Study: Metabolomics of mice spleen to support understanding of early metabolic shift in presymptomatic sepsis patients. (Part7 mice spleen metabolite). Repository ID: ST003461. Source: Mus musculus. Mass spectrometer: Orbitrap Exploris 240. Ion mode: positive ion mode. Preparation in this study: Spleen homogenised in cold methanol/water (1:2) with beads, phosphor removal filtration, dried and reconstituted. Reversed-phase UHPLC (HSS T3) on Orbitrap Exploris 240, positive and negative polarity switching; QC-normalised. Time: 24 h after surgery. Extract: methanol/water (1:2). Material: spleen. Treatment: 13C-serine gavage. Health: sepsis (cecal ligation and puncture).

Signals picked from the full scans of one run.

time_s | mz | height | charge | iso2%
286 | 272.160 | 5.1e5 | - | -
286 | 516.946 | 5.0e5 | - | -
286 | 500.320 | 4.2e5 | 2 | -
286 | 394.106 | 3.0e5 | - | -
286 | 303.179 | 3.2e6 | 2 | -
286 | 86.096 | 2.2e6 | - | -
286 | 219.712 | 9.1e5 | - | -
286 | 255.132 | 6.7e5 | - | -
287 | 487.251 | 2.0e6 | - | -
287 | 286.187 | 9.4e5 | - | -
287 | 208.652 | 4.2e5 | - | -
287 | 292.169 | 3.4e5 | - | -
288 | 473.272 | 8.5e5 | 3 | -
288 | 166.072 | 5.9e5 | - | -
288 | 238.124 | 5.7e5 | - | -
288 | 475.241 | 3.5e5 | - | -
288 | 266.166 | 3.0e5 | - | -
288 | 544.315 | 1.3e6 | 2 | -
288 | 127.050 | 4.7e5 | - | -
288 | 313.174 | 4.6e5 | - | -
288 | 363.212 | 4.5e5 | 3 | -
288 | 323.064 | 4.2e5 | - | -
288 | 276.156 | 3.6e5 | - | -
288 | 162.076 | 3.4e5 | - | -
288 | 225.086 | 3.2e5 | - | -
288 | 255.095 | 3.0e5 | - | -
289 | 242.114 | 2.9e6 | - | -
289 | 485.326 | 7.7e5 | 2 | -
289 | 253.067 | 7.2e5 | - | -
289 | 127.070 | 6.4e5 | - | -
289 | 359.723 | 5.1e5 | - | -
289 | 339.059 | 4.3e5 | - | -
289 | 363.698 | 4.3e5 | - | -
289 | 327.166 | 3.4e5 | - | -
289 | 323.887 | 3.4e5 | 3 | -
290 | 290.135 | 1.7e6 | 1 | -
290 | 417.222 | 1.6e6 | 2 | -
290 | 229.155 | 6.7e5 | - | -
290 | 407.207 | 5.9e5 | - | -
290 | 444.743 | 4.0e5 | - | -
290 | 501.776 | 3.7e5 | - | -
290 | 460.248 | 3.5e5 | 3 | -
290 | 610.628 | 3.5e5 | - | -
290 | 281.640 | 3.0e5 | - | -
290 | 444.993 | 3.0e5 | - | -
290 | 273.108 | 3.0e5 | - | -
290 | 331.234 | 2.8e5 | - | -
290 | 288.203 | 1.8e6 | 1 | -
290 | 258.145 | 5.3e5 | - | -
290 | 375.224 | 2.9e5 | - | -
291 | 384.188 | 2.5e6 | 1 | -
291 | 404.251 | 4.2e5 | - | -
291 | 246.145 | 4.0e5 | - | -
291 | 400.231 | 3.9e5 | - | -
291 | 157.097 | 3.4e5 | - | -
292 | 311.124 | 1.5e6 | - | -
292 | 416.262 | 1.1e6 | 1 | -
292 | 318.177 | 1.0e6 | - | -
292 | 222.656 | 1.0e6 | 2 | -
292 | 301.205 | 8.5e5 | - | -
292 | 315.646 | 5.6e5 | 2 | -
292 | 237.163 | 5.4e5 | - | -
292 | 255.095 | 4.5e5 | - | -
292 | 409.245 | 4.3e5 | - | -
292 | 341.709 | 4.1e5 | - | -
292 | 630.285 | 3.8e5 | - | -
292 | 234.117 | 2.9e5 | - | -
293 | 445.733 | 2.4e6 | 2 | -
293 | 732.379 | 1.3e6 | 1 | -
293 | 517.160 | 1.3e6 | 1 | -
293 | 477.249 | 1.3e6 | - | -
293 | 359.265 | 1.0e6 | - | -
293 | 279.101 | 8.8e5 | - | -
293 | 261.090 | 7.9e5 | - | -
293 | 104.071 | 7.1e5 | - | -
293 | 275.125 | 5.4e5 | - | -
293 | 183.076 | 4.2e5 | - | -
293 | 317.159 | 3.9e5 | - | -
293 | 424.207 | 1.5e6 | 2 | -
293 | 345.213 | 1.4e6 | - | -
293 | 604.896 | 1.1e6 | 2 | -
293 | 252.159 | 7.9e5 | 1 | -
293 | 403.599 | 7.7e5 | 3 | -
293 | 375.235 | 7.3e5 | - | -
293 | 440.225 | 5.9e5 | - | -
293 | 187.108 | 5.3e5 | - | -
293 | 270.145 | 4.6e5 | - | -
293 | 260.160 | 4.6e5 | - | -
293 | 400.255 | 4.1e5 | - | -
293 | 288.155 | 3.9e5 | - | -
293 | 74.060 | 3.5e5 | - | -
293 | 328.148 | 3.0e5 | - | -
294 | 603.262 | 1.2e6 | - | -
294 | 335.188 | 5.5e5 | - | -
295 | 384.711 | 2.4e6 | 2 | -
295 | 431.261 | 1.2e6 | - | -
295 | 336.729 | 1.2e6 | - | -
295 | 349.185 | 9.3e5 | - | -
295 | 331.198 | 7.8e5 | - | -
295 | 304.187 | 5.0e5 | - | -
